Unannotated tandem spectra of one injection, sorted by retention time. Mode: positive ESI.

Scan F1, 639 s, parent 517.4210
MZ;norm. int.
517.4196;100
515.5285;34
515.4347;50
515.3455;44
473.3913;73
471.4098;55
417.3643;42
337.2857;36
270.3026;36
123.0799;35

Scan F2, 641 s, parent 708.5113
MZ;norm. int.
666.4693;14
665.4629;13
664.4562;34
663.4557;76
608.3947;17
607.3896;100
552.3321;20
551.3273;63
495.2673;39
184.0745;44

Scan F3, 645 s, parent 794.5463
MZ;norm. int.
664.4538;67
663.4544;86
652.5371;35
651.5327;73
608.3887;41
607.3894;100
552.3334;37
551.3250;33
184.0748;66
132.1033;47

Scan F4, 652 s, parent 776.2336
MZ;norm. int.
663.4573;46
607.3961;36
429.0902;35
371.1020;81
359.0289;45
357.0666;29
356.0716;33
355.0700;100
299.0604;55
281.0522;39

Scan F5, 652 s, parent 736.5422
MZ;norm. int.
734.5660;14
733.5632;10
664.4500;10
663.4537;14
185.0776;17
184.1210;9
184.0746;100
184.0347;8
164.0103;11
116.0471;7

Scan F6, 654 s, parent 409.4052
MZ;norm. int.
355.3296;80
290.2590;100
285.1945;94
279.2006;75
207.2121;80
141.0930;73
137.0613;75
132.1007;81
113.0980;86
95.0881;92

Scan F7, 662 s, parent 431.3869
MZ;norm. int.
431.3867;100
429.3321;23
227.1806;26
221.1864;34
155.0757;25
130.1635;22
124.9996;34
97.0665;21
96.0897;22
89.0601;21

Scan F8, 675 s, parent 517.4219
MZ;norm. int.
515.4457;83
515.3922;70
514.5353;100
514.4167;48
473.3914;35
183.1346;35
125.0705;54
97.0839;43
97.0644;34
95.0819;39

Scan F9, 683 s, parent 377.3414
MZ;norm. int.
377.3412;100
375.2441;14
361.3004;16
315.2710;18
174.0632;14
166.1074;15
141.0715;14
136.0896;16
125.0927;17
124.0832;16

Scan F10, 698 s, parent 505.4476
MZ;norm. int.
503.4426;100
269.3065;65
268.3032;53
240.2661;87
223.1716;53
158.0604;57
149.0249;51
125.0729;48
124.0878;80
123.0845;49

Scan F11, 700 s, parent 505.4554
MZ;norm. int.
503.5200;75
460.3225;59
390.1517;59
361.3084;78
268.2965;93
240.2690;82
227.1237;66
132.1121;67
127.1512;59
121.0966;100

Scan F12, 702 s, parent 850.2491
MZ;norm. int.
445.1242;27
430.0916;37
429.0916;38
373.0956;31
372.1021;26
371.1026;100
356.0716;41
355.0720;99
299.0640;23
223.0672;25

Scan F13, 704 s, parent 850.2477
MZ;norm. int.
445.1230;25
429.0892;41
372.1034;25
371.1017;99
359.0272;20
357.0698;26
356.0725;51
355.0689;100
299.0627;22
223.0655;22

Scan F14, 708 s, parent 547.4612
MZ;norm. int.
545.4531;53
545.4177;58
499.4467;100
451.3128;48
286.3134;59
270.1671;48
219.1395;46
137.1353;48
121.1033;51
101.0705;87

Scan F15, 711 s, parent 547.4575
MZ;norm. int.
547.4498;49
545.4487;90
499.4591;58
417.3404;56
334.0811;45
295.1561;45
264.2677;48
253.1624;44
124.0900;45
101.0725;100

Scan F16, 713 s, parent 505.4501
MZ;norm. int.
503.5310;85
503.3796;100
437.2350;82
303.8734;76
284.2920;87
256.2614;87
125.0938;84
124.0829;82
118.0902;81
84.0961;78

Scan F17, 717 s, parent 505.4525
MZ;norm. int.
503.4115;60
503.3190;66
438.7788;59
310.2831;60
284.2908;66
282.2748;58
266.2834;60
256.2669;100
144.0170;64
70.9428;68

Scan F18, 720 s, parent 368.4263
MZ;norm. int.
368.4249;100
325.3304;24
310.8295;21
238.2576;18
209.1136;17
195.1127;16
191.1073;17
119.0883;17
111.1217;17
95.0908;19

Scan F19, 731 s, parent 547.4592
MZ;norm. int.
545.4560;100
308.3387;55
298.2802;86
270.2411;67
264.2661;74
163.1514;76
127.1488;49
112.0875;52
109.0774;56
101.0721;82

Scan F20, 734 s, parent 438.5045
MZ;norm. int.
438.5034;100
392.2824;13
321.2750;13
270.3237;18
264.1399;11
214.2558;12
177.0897;14
166.1050;11
93.0777;16
93.0105;11

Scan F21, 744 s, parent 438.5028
MZ;norm. int.
438.5026;100
252.2747;10
216.0812;9
202.1246;9
187.2251;9
167.0700;10
138.0682;9
121.1059;10
102.0707;9
79.0534;10

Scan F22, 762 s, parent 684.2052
MZ;norm. int.
430.0934;78
429.0875;100
360.0280;35
359.0326;99
355.0733;85
341.0188;39
239.0952;38
225.0459;54
221.0842;45
207.0363;42

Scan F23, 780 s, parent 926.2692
MZ;norm. int.
923.0247;28
922.0067;100
445.1188;18
429.0890;29
372.1031;34
371.1057;49
357.0687;19
356.0696;40
355.0702;58
281.0494;19

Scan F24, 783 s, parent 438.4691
MZ;norm. int.
438.4653;100
312.3279;50
280.2997;27
270.3178;36
242.2864;48
240.2649;27
228.2361;27
165.1736;27
125.0970;30
101.0708;30

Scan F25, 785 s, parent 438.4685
MZ;norm. int.
379.2001;42
312.3253;71
303.1599;43
280.3025;100
241.2737;41
156.1195;54
137.1329;41
116.0726;45
107.0832;44
101.0697;42

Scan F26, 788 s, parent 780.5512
MZ;norm. int.
780.5577;96
722.4802;24
721.4810;49
599.5025;18
597.4869;37
577.5181;16
272.0918;17
184.0735;100
170.8006;17
146.9833;40

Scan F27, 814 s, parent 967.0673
MZ;norm. int.
962.9945;7
924.0099;11
923.0169;38
922.0078;100
796.6981;7
632.6365;8
571.0883;14
347.0960;7
311.1689;8
274.9495;8

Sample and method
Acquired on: maXis
Run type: blank
Title: WinCF pH Experiments
Tags: cystic fibrosis
Accession: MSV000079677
